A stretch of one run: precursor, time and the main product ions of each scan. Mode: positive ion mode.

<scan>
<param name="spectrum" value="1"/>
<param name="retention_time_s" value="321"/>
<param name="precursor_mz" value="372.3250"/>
<ions>
<peak mz="120.8397" intensity="4"/>
<peak mz="122.1385" intensity="4"/>
<peak mz="136.9604" intensity="4"/>
<peak mz="142.9458" intensity="4"/>
<peak mz="144.1358" intensity="4"/>
<peak mz="148.1189" intensity="4"/>
<peak mz="159.0513" intensity="5"/>
<peak mz="164.1498" intensity="4"/>
<peak mz="174.8695" intensity="5"/>
<peak mz="175.1697" intensity="4"/>
<peak mz="213.0969" intensity="5"/>
<peak mz="213.1289" intensity="4"/>
<peak mz="220.0186" intensity="5"/>
<peak mz="233.1583" intensity="5"/>
<peak mz="234.2538" intensity="4"/>
<peak mz="237.1752" intensity="5"/>
<peak mz="256.2173" intensity="4"/>
<peak mz="260.2741" intensity="26"/>
<peak mz="260.3112" intensity="4"/>
<peak mz="262.9970" intensity="5"/>
<peak mz="266.2208" intensity="6"/>
<peak mz="272.2840" intensity="5"/>
<peak mz="274.2979" intensity="100"/>
<peak mz="275.2977" intensity="11"/>
<peak mz="276.1666" intensity="4"/>
<peak mz="276.3081" intensity="7"/>
<peak mz="285.0926" intensity="4"/>
<peak mz="293.2770" intensity="6"/>
<peak mz="296.2840" intensity="9"/>
<peak mz="296.3152" intensity="4"/>
<peak mz="297.1518" intensity="4"/>
<peak mz="300.2850" intensity="18"/>
<peak mz="300.3248" intensity="22"/>
<peak mz="317.2511" intensity="4"/>
<peak mz="318.3012" intensity="16"/>
<peak mz="344.3244" intensity="7"/>
</ions>
</scan>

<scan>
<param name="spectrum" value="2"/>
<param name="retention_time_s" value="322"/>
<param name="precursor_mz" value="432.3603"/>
<ions>
<peak mz="81.1014" intensity="6"/>
<peak mz="129.1073" intensity="6"/>
<peak mz="131.1118" intensity="6"/>
<peak mz="135.1217" intensity="6"/>
<peak mz="146.1093" intensity="7"/>
<peak mz="172.1192" intensity="6"/>
<peak mz="178.0901" intensity="7"/>
<peak mz="214.2287" intensity="7"/>
<peak mz="217.1021" intensity="6"/>
<peak mz="218.1094" intensity="7"/>
<peak mz="220.2339" intensity="6"/>
<peak mz="221.1091" intensity="6"/>
<peak mz="230.2587" intensity="6"/>
<peak mz="231.1445" intensity="6"/>
<peak mz="244.2448" intensity="11"/>
<peak mz="247.1298" intensity="6"/>
<peak mz="258.1677" intensity="6"/>
<peak mz="274.3040" intensity="6"/>
<peak mz="287.3116" intensity="6"/>
<peak mz="302.2244" intensity="6"/>
<peak mz="311.2483" intensity="6"/>
<peak mz="312.9370" intensity="6"/>
<peak mz="329.2654" intensity="100"/>
<peak mz="329.3149" intensity="6"/>
<peak mz="330.2724" intensity="20"/>
<peak mz="331.2660" intensity="8"/>
<peak mz="332.2852" intensity="6"/>
<peak mz="341.2104" intensity="6"/>
<peak mz="345.2595" intensity="12"/>
<peak mz="349.3212" intensity="7"/>
<peak mz="354.2978" intensity="6"/>
<peak mz="355.2989" intensity="6"/>
<peak mz="373.2870" intensity="6"/>
<peak mz="388.3593" intensity="8"/>
<peak mz="400.3568" intensity="7"/>
<peak mz="404.2293" intensity="9"/>
</ions>
</scan>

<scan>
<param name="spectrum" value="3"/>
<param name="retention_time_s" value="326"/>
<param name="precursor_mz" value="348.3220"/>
<ions>
<peak mz="97.0556" intensity="10"/>
<peak mz="114.1349" intensity="10"/>
<peak mz="122.0945" intensity="10"/>
<peak mz="123.1011" intensity="14"/>
<peak mz="136.1163" intensity="9"/>
<peak mz="144.1222" intensity="33"/>
<peak mz="150.1350" intensity="13"/>
<peak mz="164.1663" intensity="11"/>
<peak mz="174.1779" intensity="12"/>
<peak mz="176.1616" intensity="10"/>
<peak mz="182.1345" intensity="10"/>
<peak mz="186.2025" intensity="9"/>
<peak mz="208.2319" intensity="10"/>
<peak mz="222.1775" intensity="10"/>
<peak mz="232.2340" intensity="10"/>
<peak mz="233.2397" intensity="10"/>
<peak mz="234.2562" intensity="64"/>
<peak mz="235.2606" intensity="10"/>
<peak mz="244.1412" intensity="10"/>
<peak mz="246.2572" intensity="12"/>
<peak mz="247.2596" intensity="10"/>
<peak mz="249.9792" intensity="11"/>
<peak mz="260.2793" intensity="13"/>
<peak mz="262.2218" intensity="10"/>
<peak mz="262.2461" intensity="11"/>
<peak mz="272.2827" intensity="100"/>
<peak mz="273.2844" intensity="22"/>
<peak mz="274.3009" intensity="25"/>
<peak mz="288.2841" intensity="10"/>
<peak mz="292.2798" intensity="32"/>
<peak mz="299.2829" intensity="11"/>
<peak mz="302.2932" intensity="12"/>
<peak mz="316.2845" intensity="18"/>
<peak mz="318.2979" intensity="14"/>
<peak mz="346.3361" intensity="39"/>
<peak mz="348.3262" intensity="46"/>
</ions>
</scan>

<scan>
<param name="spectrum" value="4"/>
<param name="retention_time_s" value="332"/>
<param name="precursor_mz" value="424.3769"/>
<ions>
<peak mz="101.0931" intensity="38"/>
<peak mz="130.0885" intensity="32"/>
<peak mz="136.1045" intensity="44"/>
<peak mz="142.1189" intensity="35"/>
<peak mz="147.0853" intensity="33"/>
<peak mz="154.1396" intensity="40"/>
<peak mz="176.1326" intensity="35"/>
<peak mz="181.0883" intensity="37"/>
<peak mz="183.1567" intensity="39"/>
<peak mz="184.1223" intensity="39"/>
<peak mz="192.1596" intensity="38"/>
<peak mz="204.1277" intensity="37"/>
<peak mz="211.0794" intensity="44"/>
<peak mz="215.1270" intensity="40"/>
<peak mz="217.1507" intensity="40"/>
<peak mz="223.1739" intensity="39"/>
<peak mz="227.0862" intensity="34"/>
<peak mz="227.1102" intensity="39"/>
<peak mz="229.1486" intensity="41"/>
<peak mz="237.1875" intensity="43"/>
<peak mz="264.1733" intensity="40"/>
<peak mz="272.0605" intensity="38"/>
<peak mz="274.3041" intensity="38"/>
<peak mz="277.2393" intensity="36"/>
<peak mz="286.3047" intensity="100"/>
<peak mz="287.3121" intensity="34"/>
<peak mz="293.9352" intensity="36"/>
<peak mz="294.3005" intensity="44"/>
<peak mz="305.2941" intensity="38"/>
<peak mz="332.9660" intensity="38"/>
<peak mz="337.3388" intensity="33"/>
<peak mz="360.3480" intensity="38"/>
<peak mz="362.0389" intensity="38"/>
<peak mz="363.3391" intensity="33"/>
<peak mz="409.3076" intensity="34"/>
<peak mz="422.4017" intensity="46"/>
</ions>
</scan>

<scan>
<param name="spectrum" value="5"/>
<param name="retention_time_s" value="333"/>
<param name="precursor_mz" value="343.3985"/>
<ions>
<peak mz="93.0965" intensity="7"/>
<peak mz="107.0790" intensity="6"/>
<peak mz="109.1403" intensity="8"/>
<peak mz="121.1024" intensity="7"/>
<peak mz="123.1037" intensity="8"/>
<peak mz="123.1503" intensity="7"/>
<peak mz="125.0261" intensity="7"/>
<peak mz="129.0214" intensity="12"/>
<peak mz="136.0975" intensity="6"/>
<peak mz="136.1155" intensity="6"/>
<peak mz="137.1258" intensity="10"/>
<peak mz="151.1370" intensity="6"/>
<peak mz="158.1464" intensity="6"/>
<peak mz="162.1438" intensity="9"/>
<peak mz="170.1403" intensity="6"/>
<peak mz="172.1219" intensity="6"/>
<peak mz="179.1942" intensity="8"/>
<peak mz="180.0933" intensity="9"/>
<peak mz="183.2211" intensity="7"/>
<peak mz="185.9011" intensity="7"/>
<peak mz="195.0232" intensity="6"/>
<peak mz="208.1572" intensity="6"/>
<peak mz="210.1406" intensity="6"/>
<peak mz="213.0882" intensity="8"/>
<peak mz="222.1826" intensity="20"/>
<peak mz="234.1593" intensity="8"/>
<peak mz="235.1961" intensity="12"/>
<peak mz="240.3024" intensity="100"/>
<peak mz="242.1548" intensity="7"/>
<peak mz="246.2646" intensity="8"/>
<peak mz="250.9778" intensity="6"/>
<peak mz="258.9903" intensity="7"/>
<peak mz="260.2798" intensity="19"/>
<peak mz="277.0140" intensity="6"/>
<peak mz="325.3321" intensity="6"/>
<peak mz="326.3022" intensity="7"/>
</ions>
</scan>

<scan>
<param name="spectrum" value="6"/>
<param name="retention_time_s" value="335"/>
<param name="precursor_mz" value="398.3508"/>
<ions>
<peak mz="110.0906" intensity="17"/>
<peak mz="111.0765" intensity="17"/>
<peak mz="111.1101" intensity="19"/>
<peak mz="114.8782" intensity="17"/>
<peak mz="118.1071" intensity="18"/>
<peak mz="133.1415" intensity="19"/>
<peak mz="136.1231" intensity="16"/>
<peak mz="137.1328" intensity="18"/>
<peak mz="143.0625" intensity="17"/>
<peak mz="144.1239" intensity="18"/>
<peak mz="162.1109" intensity="17"/>
<peak mz="164.9643" intensity="16"/>
<peak mz="174.1438" intensity="18"/>
<peak mz="189.1529" intensity="16"/>
<peak mz="192.1955" intensity="18"/>
<peak mz="199.1798" intensity="22"/>
<peak mz="230.1953" intensity="22"/>
<peak mz="235.2907" intensity="24"/>
<peak mz="240.0254" intensity="20"/>
<peak mz="240.2197" intensity="20"/>
<peak mz="241.0194" intensity="23"/>
<peak mz="244.1257" intensity="19"/>
<peak mz="283.1835" intensity="18"/>
<peak mz="286.2869" intensity="26"/>
<peak mz="300.3231" intensity="100"/>
<peak mz="301.3253" intensity="78"/>
<peak mz="314.1212" intensity="17"/>
<peak mz="316.2804" intensity="18"/>
<peak mz="316.9073" intensity="16"/>
<peak mz="322.2977" intensity="16"/>
<peak mz="329.9799" intensity="25"/>
<peak mz="333.3947" intensity="18"/>
<peak mz="335.2581" intensity="18"/>
<peak mz="338.2899" intensity="26"/>
<peak mz="355.3439" intensity="16"/>
<peak mz="366.9563" intensity="21"/>
</ions>
</scan>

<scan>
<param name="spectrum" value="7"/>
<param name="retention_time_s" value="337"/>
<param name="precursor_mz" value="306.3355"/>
<ions>
<peak mz="91.0794" intensity="5"/>
<peak mz="109.0780" intensity="4"/>
<peak mz="113.0233" intensity="4"/>
<peak mz="114.1221" intensity="5"/>
<peak mz="119.1065" intensity="5"/>
<peak mz="122.0967" intensity="4"/>
<peak mz="123.1068" intensity="12"/>
<peak mz="124.1091" intensity="5"/>
<peak mz="128.1006" intensity="4"/>
<peak mz="131.0369" intensity="4"/>
<peak mz="136.1171" intensity="7"/>
<peak mz="136.9697" intensity="4"/>
<peak mz="137.1215" intensity="4"/>
<peak mz="149.1325" intensity="5"/>
<peak mz="150.1380" intensity="5"/>
<peak mz="158.1014" intensity="4"/>
<peak mz="168.1445" intensity="4"/>
<peak mz="170.1170" intensity="4"/>
<peak mz="194.1320" intensity="4"/>
<peak mz="207.1381" intensity="5"/>
<peak mz="208.1950" intensity="5"/>
<peak mz="208.7780" intensity="6"/>
<peak mz="210.1868" intensity="4"/>
<peak mz="220.2401" intensity="5"/>
<peak mz="224.7974" intensity="4"/>
<peak mz="227.9569" intensity="5"/>
<peak mz="231.2535" intensity="5"/>
<peak mz="232.2413" intensity="4"/>
<peak mz="234.2535" intensity="100"/>
<peak mz="235.2607" intensity="13"/>
<peak mz="239.1504" intensity="6"/>
<peak mz="248.2798" intensity="8"/>
<peak mz="265.7869" intensity="5"/>
<peak mz="300.1134" intensity="5"/>
<peak mz="304.3230" intensity="5"/>
<peak mz="306.3342" intensity="50"/>
</ions>
</scan>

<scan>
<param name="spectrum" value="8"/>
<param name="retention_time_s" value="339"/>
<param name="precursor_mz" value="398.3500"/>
<ions>
<peak mz="205.1868" intensity="3"/>
<peak mz="300.3220" intensity="100"/>
<peak mz="301.3272" intensity="23"/>
<peak mz="302.3275" intensity="3"/>
<peak mz="322.3116" intensity="11"/>
</ions>
</scan>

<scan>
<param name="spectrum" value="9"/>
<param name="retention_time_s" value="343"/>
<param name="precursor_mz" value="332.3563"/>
<ions>
<peak mz="91.0775" intensity="26"/>
<peak mz="105.1006" intensity="25"/>
<peak mz="109.1341" intensity="26"/>
<peak mz="121.9934" intensity="22"/>
<peak mz="122.9692" intensity="24"/>
<peak mz="123.1017" intensity="23"/>
<peak mz="134.1194" intensity="24"/>
<peak mz="135.1541" intensity="27"/>
<peak mz="136.1138" intensity="24"/>
<peak mz="136.1301" intensity="25"/>
<peak mz="137.8797" intensity="25"/>
<peak mz="141.0294" intensity="24"/>
<peak mz="142.1118" intensity="24"/>
<peak mz="149.0569" intensity="22"/>
<peak mz="161.1086" intensity="21"/>
<peak mz="162.1388" intensity="28"/>
<peak mz="179.0876" intensity="22"/>
<peak mz="184.0926" intensity="28"/>
<peak mz="185.1517" intensity="21"/>
<peak mz="187.0917" intensity="22"/>
<peak mz="196.1646" intensity="24"/>
<peak mz="202.1900" intensity="21"/>
<peak mz="216.2144" intensity="29"/>
<peak mz="230.9963" intensity="34"/>
<peak mz="233.2677" intensity="22"/>
<peak mz="235.1655" intensity="24"/>
<peak mz="236.2721" intensity="22"/>
<peak mz="236.9454" intensity="29"/>
<peak mz="239.1258" intensity="27"/>
<peak mz="247.2393" intensity="26"/>
<peak mz="259.7469" intensity="21"/>
<peak mz="260.1544" intensity="26"/>
<peak mz="260.2750" intensity="100"/>
<peak mz="261.2805" intensity="25"/>
<peak mz="274.1822" intensity="24"/>
<peak mz="332.3569" intensity="39"/>
</ions>
</scan>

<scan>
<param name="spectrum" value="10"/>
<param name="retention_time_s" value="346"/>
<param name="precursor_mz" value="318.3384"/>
<ions>
<peak mz="96.9105" intensity="7"/>
<peak mz="123.1053" intensity="20"/>
<peak mz="124.1130" intensity="12"/>
<peak mz="129.1081" intensity="10"/>
<peak mz="136.1144" intensity="21"/>
<peak mz="137.0769" intensity="13"/>
<peak mz="137.1237" intensity="20"/>
<peak mz="143.1190" intensity="8"/>
<peak mz="149.1335" intensity="8"/>
<peak mz="150.1357" intensity="9"/>
<peak mz="151.0587" intensity="7"/>
<peak mz="157.0220" intensity="8"/>
<peak mz="161.1316" intensity="7"/>
<peak mz="162.1381" intensity="8"/>
<peak mz="163.1482" intensity="8"/>
<peak mz="164.1599" intensity="9"/>
<peak mz="168.1728" intensity="7"/>
<peak mz="170.0388" intensity="8"/>
<peak mz="176.1574" intensity="8"/>
<peak mz="176.1748" intensity="8"/>
<peak mz="192.1948" intensity="8"/>
<peak mz="194.1792" intensity="19"/>
<peak mz="195.1932" intensity="15"/>
<peak mz="206.2156" intensity="8"/>
<peak mz="208.1960" intensity="8"/>
<peak mz="209.2190" intensity="8"/>
<peak mz="210.2445" intensity="9"/>
<peak mz="220.2369" intensity="15"/>
<peak mz="223.1679" intensity="9"/>
<peak mz="227.1462" intensity="8"/>
<peak mz="260.2800" intensity="50"/>
<peak mz="261.2820" intensity="15"/>
<peak mz="286.2869" intensity="7"/>
<peak mz="286.3138" intensity="15"/>
<peak mz="288.7845" intensity="8"/>
<peak mz="318.3376" intensity="100"/>
</ions>
</scan>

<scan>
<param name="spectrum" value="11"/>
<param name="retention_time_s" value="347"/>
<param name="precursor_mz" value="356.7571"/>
<ions>
<peak mz="104.0910" intensity="24"/>
<peak mz="127.0708" intensity="29"/>
<peak mz="131.0383" intensity="26"/>
<peak mz="131.0893" intensity="26"/>
<peak mz="131.1235" intensity="27"/>
<peak mz="135.1240" intensity="25"/>
<peak mz="143.0458" intensity="29"/>
<peak mz="147.0748" intensity="76"/>
<peak mz="149.1346" intensity="24"/>
<peak mz="154.1766" intensity="24"/>
<peak mz="156.0861" intensity="34"/>
<peak mz="156.1254" intensity="28"/>
<peak mz="159.0739" intensity="30"/>
<peak mz="161.1814" intensity="35"/>
<peak mz="162.1337" intensity="24"/>
<peak mz="167.1342" intensity="24"/>
<peak mz="171.0461" intensity="26"/>
<peak mz="182.0880" intensity="46"/>
<peak mz="194.1507" intensity="76"/>
<peak mz="195.1600" intensity="29"/>
<peak mz="218.9537" intensity="29"/>
<peak mz="219.1202" intensity="28"/>
<peak mz="220.1157" intensity="28"/>
<peak mz="228.1227" intensity="54"/>
<peak mz="248.1008" intensity="26"/>
<peak mz="275.2029" intensity="100"/>
<peak mz="275.7187" intensity="57"/>
<peak mz="289.0146" intensity="25"/>
<peak mz="293.1431" intensity="67"/>
<peak mz="305.7325" intensity="26"/>
<peak mz="311.1587" intensity="57"/>
<peak mz="313.2395" intensity="37"/>
<peak mz="338.2421" intensity="33"/>
<peak mz="349.7752" intensity="29"/>
<peak mz="354.3120" intensity="29"/>
<peak mz="356.7598" intensity="37"/>
</ions>
</scan>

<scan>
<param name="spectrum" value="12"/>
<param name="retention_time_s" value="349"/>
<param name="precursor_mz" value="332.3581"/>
<ions>
<peak mz="95.1142" intensity="41"/>
<peak mz="116.0525" intensity="43"/>
<peak mz="119.1151" intensity="44"/>
<peak mz="125.1352" intensity="47"/>
<peak mz="129.1073" intensity="46"/>
<peak mz="131.0392" intensity="43"/>
<peak mz="132.1191" intensity="44"/>
<peak mz="133.0359" intensity="39"/>
<peak mz="133.1024" intensity="48"/>
<peak mz="135.0949" intensity="47"/>
<peak mz="136.1138" intensity="79"/>
<peak mz="137.1274" intensity="45"/>
<peak mz="142.9720" intensity="44"/>
<peak mz="152.0953" intensity="43"/>
<peak mz="153.1354" intensity="44"/>
<peak mz="156.0806" intensity="45"/>
<peak mz="173.1553" intensity="44"/>
<peak mz="178.1114" intensity="40"/>
<peak mz="184.1601" intensity="44"/>
<peak mz="194.0183" intensity="41"/>
<peak mz="195.2178" intensity="46"/>
<peak mz="207.2221" intensity="40"/>
<peak mz="217.1021" intensity="44"/>
<peak mz="222.2085" intensity="44"/>
<peak mz="233.1674" intensity="40"/>
<peak mz="233.2434" intensity="56"/>
<peak mz="234.1410" intensity="41"/>
<peak mz="260.2769" intensity="95"/>
<peak mz="261.2855" intensity="44"/>
<peak mz="273.2502" intensity="46"/>
<peak mz="300.3266" intensity="49"/>
<peak mz="311.1895" intensity="43"/>
<peak mz="314.0366" intensity="40"/>
<peak mz="330.3473" intensity="41"/>
<peak mz="330.3838" intensity="100"/>
<peak mz="332.3585" intensity="81"/>
</ions>
</scan>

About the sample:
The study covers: Acropora, Porites
Acquired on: maXis
Study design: Coral holobionts on remote reef islands were sampled along transects across the interface with competing algae or other corals. Samples A to E run from coral, through the interaction zone, into the competitor. The study tests how self versus non-self interactions change the coral metabolome.
Preparation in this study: Tissue discs extracted in 70% methanol/30% water; Bruker maXis qTOF, water-acetonitrile gradient with 0.1% formic acid, 0.5 ml/min, positive mode data-dependent MS/MS.
Sample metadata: transect sample: E; extract: 70% methanol; setting: Vostok island; method: maXis qTOF positive mode; material: coral or algae tissue disc
Title: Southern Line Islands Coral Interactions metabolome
